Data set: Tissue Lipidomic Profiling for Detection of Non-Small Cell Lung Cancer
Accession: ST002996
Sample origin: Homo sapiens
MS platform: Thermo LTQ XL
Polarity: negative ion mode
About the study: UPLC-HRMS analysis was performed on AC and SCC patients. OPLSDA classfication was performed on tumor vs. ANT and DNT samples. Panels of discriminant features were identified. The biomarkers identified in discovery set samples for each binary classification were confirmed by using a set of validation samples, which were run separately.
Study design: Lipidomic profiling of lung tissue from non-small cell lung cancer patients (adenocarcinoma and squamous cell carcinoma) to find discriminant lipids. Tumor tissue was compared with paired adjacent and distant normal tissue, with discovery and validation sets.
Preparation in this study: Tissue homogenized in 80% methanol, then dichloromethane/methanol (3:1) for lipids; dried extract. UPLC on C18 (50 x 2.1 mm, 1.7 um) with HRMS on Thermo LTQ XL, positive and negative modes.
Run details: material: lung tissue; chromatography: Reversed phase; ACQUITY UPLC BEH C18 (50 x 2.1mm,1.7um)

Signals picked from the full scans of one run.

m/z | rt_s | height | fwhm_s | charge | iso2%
118.0397 | 287 | 2.0e5 | 203 | - | -
638.4778 | 287 | 9.5e4 | 11 | - | -
760.4924 | 287 | 9.0e4 | 10 | 1 | -
118.0285 | 287 | 6.0e4 | 96 | - | -
845.5342 | 287 | 5.9e4 | 23 | - | -
169.0398 | 287 | 5.6e4 | 43 | - | -
158.9775 | 287 | 5.2e4 | 81 | - | -
265.0547 | 287 | 4.4e4 | 20 | - | -
882.5226 | 288 | 3.6e5 | 10 | - | -
104.0240 | 288 | 1.2e5 | 101 | - | -
144.9906 | 288 | 4.4e4 | 16 | - | -
216.0308 | 288 | 4.2e4 | 12 | - | -
226.0729 | 288 | 4.2e4 | 54 | - | -
736.4928 | 290 | 2.6e5 | 10 | 1 | -
216.0127 | 290 | 8.9e4 | 160 | - | -
872.5999 | 290 | 8.7e4 | 50 | - | -
792.5549 | 290 | 4.8e4 | 9 | - | -
129.0445 | 290 | 4.4e4 | 24 | - | -
431.1411 | 290 | 4.2e4 | 9 | - | -
123.0551 | 291 | 6.6e4 | 94 | - | -
125.0231 | 291 | 5.3e4 | 38 | - | -
117.0543 | 291 | 4.4e4 | 17 | - | -
120.0554 | 293 | 1.9e5 | 100 | - | -
135.0551 | 293 | 1.2e5 | 98 | - | -
162.0662 | 293 | 1.1e5 | 167 | - | -
884.5808 | 293 | 9.4e4 | 7 | - | -
240.9265 | 293 | 5.0e4 | 20 | - | -
648.9150 | 293 | 4.9e4 | 12 | - | -
187.0504 | 293 | 4.5e4 | 74 | - | -
367.2645 | 294 | 5.1e4 | 23 | - | -
173.0711 | 294 | 5.0e4 | 16 | - | -
150.0661 | 294 | 4.8e4 | 55 | - | -
191.1070 | 295 | 8.2e4 | 101 | - | -
316.7391 | 296 | 3.1e5 | 14 | - | -
318.7374 | 296 | 1.4e5 | 13 | - | -
255.8437 | 296 | 1.1e5 | 13 | - | -
187.0412 | 299 | 3.1e5 | 35 | - | -
174.8600 | 299 | 2.0e5 | 5 | - | -
300.0884 | 299 | 2.0e5 | 5 | - | -
226.9780 | 299 | 2.0e5 | 22 | - | -
178.8580 | 299 | 1.4e5 | 4 | - | -
274.0734 | 299 | 1.0e5 | 5 | - | -
573.4185 | 300 | 3.9e5 | 9 | - | -
211.0619 | 300 | 1.8e5 | 29 | - | -
184.0619 | 300 | 1.5e5 | 9 | - | -
889.5161 | 300 | 1.5e5 | 5 | - | -
473.2829 | 300 | 1.5e5 | 6 | - | -
148.0141 | 300 | 1.3e5 | 5 | - | -
221.0464 | 300 | 1.3e5 | 75 | - | -
200.0570 | 300 | 9.9e4 | 5 | - | -
565.4328 | 301 | 3.3e5 | 14 | - | -
159.0302 | 301 | 3.1e5 | 36 | - | -
355.9525 | 301 | 2.9e5 | 22 | - | -
176.0456 | 301 | 2.3e5 | 24 | - | -
123.0187 | 301 | 2.0e5 | 18 | - | -
278.0393 | 301 | 1.8e5 | 7 | - | -
170.0462 | 301 | 1.8e5 | 11 | - | -
588.4687 | 301 | 1.7e5 | 7 | - | -
201.0411 | 301 | 1.3e5 | 8 | - | -
752.4953 | 302 | 5.5e5 | 10 | 1 | -
838.5183 | 302 | 4.4e5 | 14 | 1 | -
174.8280 | 302 | 4.0e5 | 17 | - | -
770.5358 | 302 | 3.7e5 | 7 | - | -
767.4870 | 302 | 3.5e5 | 10 | 1 | -
635.4152 | 302 | 3.4e5 | 8 | - | -
470.1520 | 302 | 3.4e5 | 8 | - | -
295.0831 | 302 | 3.2e5 | 21 | - | -
174.0300 | 302 | 3.2e5 | 25 | - | -
421.2270 | 302 | 3.1e5 | 16 | - | -
118.0033 | 302 | 2.9e5 | 12 | - | -
733.5229 | 302 | 2.9e5 | 9 | - | -
559.4736 | 302 | 2.8e5 | 11 | - | -
727.4931 | 302 | 2.8e5 | 11 | - | -
703.3258 | 302 | 2.7e5 | 18 | - | -
144.0267 | 302 | 2.5e5 | 12 | - | -
182.0463 | 302 | 2.4e5 | 32 | - | -
901.5453 | 302 | 2.3e5 | 8 | - | -
569.4538 | 302 | 2.2e5 | 15 | - | -
292.0552 | 302 | 2.2e5 | 8 | - | -
143.0239 | 302 | 2.2e5 | 19 | - | -
248.8493 | 302 | 2.1e5 | 17 | - | -
503.3719 | 302 | 2.0e5 | 15 | - | -
381.2318 | 302 | 2.0e5 | 14 | - | -
117.0186 | 302 | 2.0e5 | 24 | - | -
397.2266 | 302 | 1.8e5 | 15 | - | -
248.0576 | 302 | 1.5e5 | 56 | - | -
806.5355 | 304 | 5.6e5 | 8 | 1 | -
725.4763 | 304 | 5.6e5 | 8 | 1 | -
710.4802 | 304 | 5.6e5 | 7 | - | -
557.2292 | 304 | 5.5e5 | 10 | 1 | 71
759.5388 | 304 | 5.3e5 | 6 | - | -
1135.6194 | 304 | 5.1e5 | 7 | - | -
810.5662 | 304 | 5.1e5 | 9 | - | -
429.1251 | 304 | 5.0e5 | 8 | - | -
205.0520 | 304 | 5.0e5 | 14 | - | -
280.1086 | 304 | 4.9e5 | 7 | - | -
545.4023 | 304 | 4.9e5 | 8 | - | -
581.3785 | 304 | 4.8e5 | 7 | - | -
756.5181 | 304 | 4.6e5 | 7 | - | -
871.5507 | 304 | 4.5e5 | 10 | 1 | -
